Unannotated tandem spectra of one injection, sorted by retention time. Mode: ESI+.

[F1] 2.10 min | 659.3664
87.0562/11 128.0782/3 129.1021/43 133.0663/1 171.1548/3 381.2020/2 460.2910/6 532.3399/4 553.2535/12 599.3050/2 657.2623/4 659.3728/100

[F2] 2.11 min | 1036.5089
397.2001/6 531.2731/100 548.3011/51 1036.5120/44

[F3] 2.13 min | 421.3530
59.0656/6 89.0583/10 133.0887/27 177.1070/14 231.0099/6 239.1458/100 314.0129/7 326.0614/8 404.3149/17

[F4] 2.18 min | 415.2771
119.0856/17 295.1948/100 313.2074/4 355.2154/16 355.2510/6 415.2806/68

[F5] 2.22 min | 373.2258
83.0857/4 95.0891/4 96.0898/4 121.1006/5 123.1168/5 162.1349/6 176.1522/5 245.2251/7 246.2279/25 263.2341/9 264.2390/43 284.2631/11 295.1940/100 296.2121/5 315.1679/3 338.2762/76 355.1489/3 355.2087/19 355.2779/6 356.1117/5 356.2862/39 356.3162/3

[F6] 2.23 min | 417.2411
109.0945/4 119.0825/10 120.0933/6 279.2114/19 295.1989/42 296.1974/25 297.1915/100 301.2103/7 339.2427/9 347.2114/14 356.2170/23 357.1413/6 357.2134/16 357.2400/6 357.2786/4 361.2164/4 381.3119/8 399.2027/8 399.2986/26 399.3373/13 400.2877/6 400.3145/4

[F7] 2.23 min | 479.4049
59.0622/10 95.0838/3 270.1498/3 299.1908/33 338.2884/3 359.2063/12 359.2249/2 377.1944/2 378.2036/7 419.1823/12 419.2940/4 421.2220/3 432.2574/1 438.1964/3 443.3895/4 464.3035/17 479.4032/100

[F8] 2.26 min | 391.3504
59.0628/28 149.0228/100 167.0335/16 261.1490/3 279.1590/6 350.0634/5 391.3512/66

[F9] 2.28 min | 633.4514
355.2834/2 377.2000/2 573.3456/3 573.4156/35 633.4553/100

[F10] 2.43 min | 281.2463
121.0279/4 149.0226/59 150.0262/93 151.0273/100 205.0880/3 206.0900/8 207.0903/20 263.2378/8

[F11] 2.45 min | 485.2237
71.0615/4 223.0505/11 271.2086/4 279.1126/5 305.2325/100 308.2873/5 309.3008/6 323.2377/4 324.3295/13 344.3074/3 365.2532/45 365.2914/20 425.3055/7 425.3443/3 427.3857/10 429.1542/29 485.2200/75

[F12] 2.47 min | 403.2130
321.2090/100 343.1992/49 362.2365/8 385.2956/3 403.2133/60

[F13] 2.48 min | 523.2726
59.0627/12 184.0709/4 185.0752/2 211.0986/2 223.1460/2 235.1509/3 321.2125/2 331.1437/3 393.2961/2 403.2128/28 463.1324/4 463.2137/9 463.2336/5 463.2558/2 463.3040/5 481.2253/2 523.2678/100

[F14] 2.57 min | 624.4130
59.0621/15 185.0777/3 207.0296/7 461.2668/5 504.3188/19 520.2679/7 566.3783/3 624.4037/100

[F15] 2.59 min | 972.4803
581.2426/14 637.3040/100 638.3095/12 654.3305/34 655.3338/4 972.4780/27

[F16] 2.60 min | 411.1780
105.0785/3 133.0628/28 133.8841/5 196.1328/6 197.1223/11 197.1293/2 309.2157/14 310.2172/19 370.2314/38 394.3330/4 411.1764/100

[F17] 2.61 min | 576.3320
119.0856/23 133.0630/6 263.1269/8 307.1132/3 397.1982/10 411.1779/4 531.2709/100 576.3328/88

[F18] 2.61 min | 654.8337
337.0242/6 393.0861/5 469.1138/4 525.1801/17 526.1819/4 581.2422/54 582.2474/19 637.3045/100 638.3096/59

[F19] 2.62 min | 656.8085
525.1851/4 526.1849/4 527.1845/7 581.2433/13 582.2462/10 583.2504/38 584.2598/3 637.3063/38 639.3127/100 640.3099/16 654.3281/3 656.8066/10

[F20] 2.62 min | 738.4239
101.1074/1 102.0906/4 102.1279/18 525.1851/2 581.2390/11 637.3016/35 738.4174/100

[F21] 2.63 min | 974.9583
581.2383/12 637.3045/100 638.3084/17 639.3096/6 640.3189/3 654.3291/18 655.3400/4 659.2850/71 660.2864/8 966.4553/4 974.9561/71

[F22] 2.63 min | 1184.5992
397.2010/5 411.1769/3 531.2740/100 548.3007/16 637.3044/5 1184.5969/46

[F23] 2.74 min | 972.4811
581.2386/13 637.3046/100 638.3080/10 654.3304/30 972.4798/28

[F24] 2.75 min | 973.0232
581.2403/11 582.2433/6 637.3032/100 638.3066/52 639.3098/3 654.3279/33 655.3358/16

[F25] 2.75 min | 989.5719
353.2620/4 353.3516/40 659.2844/100 989.5661/49

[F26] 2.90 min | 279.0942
121.0281/4 149.0229/100 205.0860/13

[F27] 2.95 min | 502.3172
88.0786/3 88.1120/24 89.0581/1 119.0864/1 121.0631/8 133.0847/2 201.0231/2 291.2297/1 379.2728/1 415.2220/2 425.3400/2 449.3448/1 449.3747/2 461.1857/3 467.3668/4 485.2830/1 485.3141/1 485.3544/8 485.4540/2 502.3146/100

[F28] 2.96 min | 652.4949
309.2773/56 579.2141/3 635.2892/10 635.4385/3 635.4756/10 652.4943/100

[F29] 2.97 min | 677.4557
132.0829/1 174.1273/29 347.2468/19 371.2546/1 504.3436/9 617.1737/6 677.4552/100

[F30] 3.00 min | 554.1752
207.0317/7 223.0623/22 266.9990/15 281.0513/18 297.0829/5 355.0708/63 371.1013/100 420.1871/7 519.1397/5 537.1454/8 537.4343/7 554.1762/23

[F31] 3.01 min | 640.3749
59.0615/1 102.1273/17 226.1569/2 297.2791/2 301.1427/1 307.2215/2 528.2006/3 539.2502/2 543.0754/4 554.2670/2 580.1772/1 604.2940/3 622.4149/3 623.2876/2 640.3771/100

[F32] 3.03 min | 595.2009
59.0631/16 184.0653/2 256.9620/2 317.1147/33 317.2007/2 461.0912/3 499.2296/2 595.2021/100

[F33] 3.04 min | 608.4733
149.0192/2 173.1273/9 201.1253/7 309.2779/59 336.1580/9 408.2926/17 572.4019/3 591.4409/25 608.4659/100

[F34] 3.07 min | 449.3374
59.0620/100 88.1093/14 179.0677/11 367.2835/12

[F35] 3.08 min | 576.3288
59.0628/3 119.0848/13 133.0646/3 205.0838/3 263.1281/7 280.1589/3 281.1595/3 307.1162/3 388.2981/3 397.2050/7 411.1812/4 433.1386/4 464.9882/2 531.2776/80 535.2371/3 559.3788/3 576.3305/100

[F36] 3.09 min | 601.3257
59.0622/3 71.0627/21 119.0860/3 133.0845/2 143.0885/1 281.0509/4 301.1543/2 323.1396/4 323.1764/3 480.8036/4 481.2139/27 497.1641/3 505.1731/4 541.0351/2 541.1516/1 541.2384/10 541.2607/2 541.3372/6 583.3902/4 601.3305/100

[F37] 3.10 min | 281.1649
93.0376/4 122.0330/3 149.0218/50 150.0255/73 151.0272/100 206.0847/5 207.0898/22 281.1642/28

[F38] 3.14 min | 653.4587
174.1261/53 219.1717/2 309.2496/3 347.2482/41 353.1871/2 367.2935/3 387.2944/4 400.3004/3 401.2930/3 437.1999/2 480.3405/3 580.2699/2 593.2803/4 593.3574/3 593.4196/3 635.4414/2 635.4556/2 635.5303/4 636.3110/4 636.3461/3 636.3645/6 653.4575/100

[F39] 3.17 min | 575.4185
59.0634/7 149.0211/3 149.0763/1 150.0258/2 161.1291/1 205.0841/2 206.0966/1 261.1305/1 279.1309/1 279.1618/8 280.1603/8 310.2789/1 387.3031/15 479.0259/1 499.3509/8 517.3508/2 517.3705/6 540.4428/1 558.4296/1 575.4183/100

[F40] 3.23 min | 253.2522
57.0728/17 81.0716/18 95.0834/46 109.1078/14 111.0800/14 123.1160/22 127.0867/25 135.1093/21 175.1469/18 197.1128/13 235.1665/28 236.1784/100 253.2550/100

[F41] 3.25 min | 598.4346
219.1741/100 220.1776/77 581.3757/14

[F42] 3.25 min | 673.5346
329.2416/100 367.2826/17 389.2684/6 613.5095/3 673.5351/63

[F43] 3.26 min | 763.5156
309.2097/13 365.2380/2 383.2474/8 401.2580/9 419.2166/5 419.2399/1 443.2636/2 475.2909/1 635.4790/11 653.4958/15 727.5388/30 763.5139/100

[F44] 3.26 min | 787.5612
184.0718/2 309.2090/9 383.2440/4 401.2527/2 443.2669/44 635.4993/5 653.5057/3 667.5224/2 727.5372/21 787.5580/100

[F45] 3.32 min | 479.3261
59.0625/24 88.0777/2 88.1127/37 89.1160/10 226.2156/2 227.2185/1 253.2593/3 254.2652/5 309.2009/3 309.2165/3 323.2320/2 419.2190/4 420.1999/1 435.3013/1 443.1948/2 461.2701/1 461.3701/2 462.2528/1 462.3104/1 479.3260/100

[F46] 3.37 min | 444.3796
59.0627/25 105.0333/3 109.0549/1 149.1309/1 211.0891/2 212.0926/8 213.1016/4 310.2123/5 311.2900/9 311.3117/1 318.1254/6 323.2220/3 324.2291/8 351.2143/1 363.2865/2 384.2376/2 384.2725/1 409.3675/2 427.2545/2 427.3428/2 427.3709/4 444.3834/100

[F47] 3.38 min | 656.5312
583.2800/5 639.3284/100 656.5357/10

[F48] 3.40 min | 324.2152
59.0512/3 137.0996/2 149.0227/32 205.0834/19 205.0968/3 231.1136/2 251.1657/5 265.9903/3 279.1019/2 279.1588/23 324.2145/100

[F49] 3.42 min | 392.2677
71.0861/4 149.0223/100 150.0255/53 167.0326/14 168.0359/7 279.1578/5 280.1616/9

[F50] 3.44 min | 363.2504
57.0722/6 69.0684/3 121.0306/3 149.0229/65 149.1122/3 163.1503/3 185.1166/3 242.9770/4 247.1310/13 251.0466/21 251.1250/8 272.2703/4 310.2436/3 328.2505/9 328.2687/3 328.2906/17 328.3109/5 345.2661/3 346.2043/4 346.2674/5 346.2991/20 363.2531/100

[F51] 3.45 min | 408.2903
71.0871/3 113.1319/5 149.0233/100 167.0332/14 261.1485/4 279.1606/12 391.2847/92 408.2903/5

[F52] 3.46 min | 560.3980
174.1272/15 214.1587/3 387.2794/59 545.3656/3 545.3906/5 558.6185/2 560.3983/100

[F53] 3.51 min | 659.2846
59.0636/1 89.0618/3 129.1041/1 133.0870/3 175.0957/1 177.1176/2 221.1459/2 243.1553/1 265.1652/1 301.1252/1 301.1419/2 650.9516/3 650.9750/5 657.4242/2 659.2932/100

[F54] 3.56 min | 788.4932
59.0613/3 173.1623/2 174.1239/1 184.0706/12 185.0743/1 285.1439/1 285.1773/1 397.2497/1 397.2917/14 398.2898/8 398.3062/3 603.5381/4 728.3120/2 729.4819/2 753.0136/2 753.2111/2 770.5279/4 770.5549/5 771.5090/2 771.5685/5 785.9045/1 788.5009/100

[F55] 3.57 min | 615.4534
89.0580/3 133.0831/4 155.0985/1 177.1110/3 199.1229/1 221.1358/1 221.1421/2 225.1247/1 225.1936/1 341.0312/1 341.3348/2 341.3545/1 415.2628/1 440.3433/1 472.2872/1 555.2626/1 555.2883/1 597.4644/1 606.9378/14 606.9750/2 611.3088/1 615.4535/100

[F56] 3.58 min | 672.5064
155.1057/1 171.0984/3 227.1259/12 301.1414/1 335.3450/2 381.2263/13 393.3000/7 394.2996/10 399.2383/32 467.3740/16 483.3659/22 518.9877/5 547.0339/4 559.0725/1 577.0714/3 577.0914/1 612.2480/1 637.4653/33 655.3297/1 655.4629/1 655.4865/5 672.4996/100

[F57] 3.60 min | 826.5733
307.2140/24 387.2769/26 436.3421/3 480.3342/39 531.2709/4 531.2963/3 548.2804/1 560.3979/30 653.4485/3 653.4689/2 808.5695/1 811.5367/4 811.5714/2 826.5761/100

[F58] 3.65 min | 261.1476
85.0644/7 98.9737/100 99.0737/22 99.9819/47 139.9980/35 140.9978/35 141.0104/9 141.0388/26 158.9960/28 159.0268/64 160.0000/37 200.0137/31 220.0652/43

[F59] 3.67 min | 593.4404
59.0644/1 117.0923/1 133.0839/5 177.1138/2 221.1361/1 265.1595/1 279.1565/2 341.3383/2 383.3217/3 429.1826/1 447.3190/2 458.7863/1 505.3546/1 533.2195/3 533.3271/1 552.2899/2 555.2645/2 558.4452/1 576.3648/1 576.3912/1 584.9321/12 593.4330/100

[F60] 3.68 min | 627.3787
59.0629/16 175.0060/1 237.1069/4 237.2264/3 301.1377/11 413.2624/22 437.1947/5 545.3417/5 567.1827/4 567.2195/12 567.2567/4 567.2756/8 567.3625/3 592.4667/1 610.3785/11 627.3790/100

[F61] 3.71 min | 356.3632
59.0619/77 88.1117/6 137.1269/3 201.9711/2 227.1261/2 249.1876/6 253.1313/2 296.1984/2 296.2913/11 298.3033/5 298.3172/11 303.2887/2 311.3170/19 321.2668/2 321.2778/4 321.3182/3 325.3262/4 338.2190/3 339.2103/3 339.2929/4 339.3278/34 356.3626/100

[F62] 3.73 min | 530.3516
88.1106/1 103.0539/1 121.0633/25 140.1172/2 201.0204/14 256.2639/6 257.2618/5 327.2505/2 353.3067/1 355.2819/2 369.2601/1 369.2820/1 410.2821/1 413.2565/1 481.3602/1 489.2440/2 495.4033/2 513.3073/4 513.3286/5 513.4186/1 530.3470/100

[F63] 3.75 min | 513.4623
59.0630/26 99.1032/3 122.0788/2 133.0892/5 177.0834/6 178.0984/7 231.0616/6 294.2532/4 323.2389/4 327.1917/9 327.2019/7 345.2333/4 431.2434/6 453.1422/2 453.1641/7 453.2173/7 453.2906/10 453.3180/9 457.1515/9 478.3828/10 496.3973/3 513.4581/100

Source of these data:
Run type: pooled QC
Method: QTOF positive mode
Study: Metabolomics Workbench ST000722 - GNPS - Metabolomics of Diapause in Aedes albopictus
